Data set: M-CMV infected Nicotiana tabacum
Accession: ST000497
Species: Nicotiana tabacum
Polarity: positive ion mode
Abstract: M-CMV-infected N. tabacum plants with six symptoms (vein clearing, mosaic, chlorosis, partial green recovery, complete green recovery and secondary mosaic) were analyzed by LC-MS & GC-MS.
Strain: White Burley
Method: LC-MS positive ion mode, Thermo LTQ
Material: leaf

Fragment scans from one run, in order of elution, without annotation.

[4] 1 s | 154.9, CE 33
94.9 [3]
108.0 [3]
109.0 [14]
110.0 [10]
111.1 [3]
121.9 [3]
122.9 [5]
125.9 [4]
127.0 [5]
136.0 [57]
136.9 [100]
137.9 [8]
154.9 [6]

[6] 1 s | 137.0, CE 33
117.9 [2]
118.8 [100]
136.9 [3]

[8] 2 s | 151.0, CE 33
107.0 [3]
122.1 [7]
123.0 [53]
124.0 [2]
131.1 [2]
131.9 [17]
132.8 [100]
151.0 [22]

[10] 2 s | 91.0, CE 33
61.9 [3]
71.9 [2]
72.9 [12]
73.9 [4]
90.9 [100]

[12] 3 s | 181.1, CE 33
132.3 [6]
133.0 [61]
134.0 [100]
135.1 [28]
136.1 [2]
148.9 [3]
161.4 [3]
162.2 [6]
163.1 [28]
164.1 [5]

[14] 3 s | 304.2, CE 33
199.0 [19]
286.0 [8]
286.8 [100]

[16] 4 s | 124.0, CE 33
67.8 [11]
94.9 [2]
106.0 [5]
106.8 [100]
124.0 [67]

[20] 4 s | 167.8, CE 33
83.9 [6]
107.0 [3]
121.0 [42]
122.0 [22]
123.0 [11]
124.0 [2]
125.0 [3]
130.0 [4]
130.9 [4]
131.8 [5]
132.9 [2]
134.9 [13]
136.1 [3]
139.0 [14]
140.0 [25]
149.0 [49]
149.9 [100]
151.1 [54]
168.0 [6]

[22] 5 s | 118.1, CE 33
71.9 [4]
72.9 [1]
73.9 [1]
74.8 [4]
76.0 [1]
85.0 [3]
89.9 [1]
90.9 [1]
98.8 [3]
99.9 [6]
100.9 [4]
118.0 [100]

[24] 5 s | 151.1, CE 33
88.9 [3]
104.9 [3]
107.0 [5]
108.9 [3]
122.0 [12]
123.0 [100]
124.0 [13]
131.8 [42]
132.8 [49]
133.9 [3]
151.0 [32]

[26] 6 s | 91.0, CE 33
72.9 [11]
74.0 [2]
90.9 [100]

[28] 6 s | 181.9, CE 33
133.0 [48]
134.1 [100]
135.0 [40]
136.0 [5]
148.8 [2]
162.0 [3]
163.0 [6]
163.9 [17]
165.1 [2]

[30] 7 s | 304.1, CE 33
199.0 [19]
285.2 [2]
286.2 [17]
286.9 [100]

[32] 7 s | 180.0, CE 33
123.0 [5]
131.9 [10]
133.0 [68]
134.0 [56]
134.9 [20]
136.0 [3]
137.0 [2]
145.0 [2]
146.9 [7]
148.1 [2]
151.0 [10]
152.0 [6]
161.0 [18]
161.9 [18]
163.0 [100]
180.1 [3]

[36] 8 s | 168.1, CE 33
121.0 [19]
122.0 [14]
123.1 [5]
131.9 [4]
134.8 [7]
139.0 [8]
139.9 [17]
149.1 [28]
150.0 [100]
151.1 [55]
167.9 [3]

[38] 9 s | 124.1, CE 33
56.8 [2]
67.8 [9]
78.9 [2]
95.0 [2]
105.8 [5]
107.0 [100]
123.9 [58]

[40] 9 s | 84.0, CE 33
82.9 [6]
83.9 [100]

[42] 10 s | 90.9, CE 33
61.9 [4]
72.9 [12]
73.9 [3]
90.9 [100]

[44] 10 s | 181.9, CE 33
133.0 [48]
134.1 [100]
135.0 [42]
136.1 [5]
162.0 [3]
163.1 [7]
163.9 [20]
165.0 [3]

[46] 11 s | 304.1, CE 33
199.1 [20]
286.9 [100]

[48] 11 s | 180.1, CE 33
123.0 [3]
132.0 [7]
132.9 [79]
133.9 [100]
135.1 [23]
147.0 [3]
151.0 [6]
152.0 [3]
160.9 [14]
161.9 [19]
162.9 [83]
180.2 [3]

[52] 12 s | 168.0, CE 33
84.0 [3]
84.9 [3]
111.0 [2]
121.0 [27]
122.0 [18]
123.1 [4]
124.1 [2]
131.9 [4]
134.9 [9]
138.9 [9]
139.9 [17]
149.0 [39]
150.0 [100]
151.1 [58]
167.9 [4]

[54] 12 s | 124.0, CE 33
67.9 [8]
95.0 [3]
107.0 [100]
123.9 [57]

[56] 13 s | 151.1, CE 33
89.0 [4]
104.9 [2]
106.8 [6]
109.0 [4]
122.1 [18]
123.0 [100]
124.2 [16]
131.0 [5]
131.8 [47]
132.8 [41]
134.0 [3]
151.1 [35]

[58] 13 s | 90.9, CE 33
72.8 [15]
74.0 [5]
90.8 [100]

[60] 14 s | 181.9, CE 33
133.0 [53]
134.0 [100]
135.0 [40]
136.0 [5]
160.8 [2]
162.0 [3]
163.0 [6]
163.9 [21]
165.0 [3]

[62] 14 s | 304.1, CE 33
199.1 [17]
285.4 [2]
286.9 [100]

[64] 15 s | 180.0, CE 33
123.0 [6]
132.3 [17]
133.0 [79]
133.9 [81]
135.0 [23]
146.9 [7]
151.0 [10]
152.0 [6]
161.1 [21]
162.1 [24]
163.1 [100]
180.0 [4]

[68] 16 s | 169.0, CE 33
109.0 [3]
122.1 [6]
123.0 [8]
125.1 [3]
131.9 [3]
140.1 [11]
140.9 [100]
149.9 [31]
151.0 [55]
152.1 [19]

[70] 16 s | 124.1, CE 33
67.9 [9]
94.9 [2]
106.1 [5]
107.0 [100]
123.9 [60]
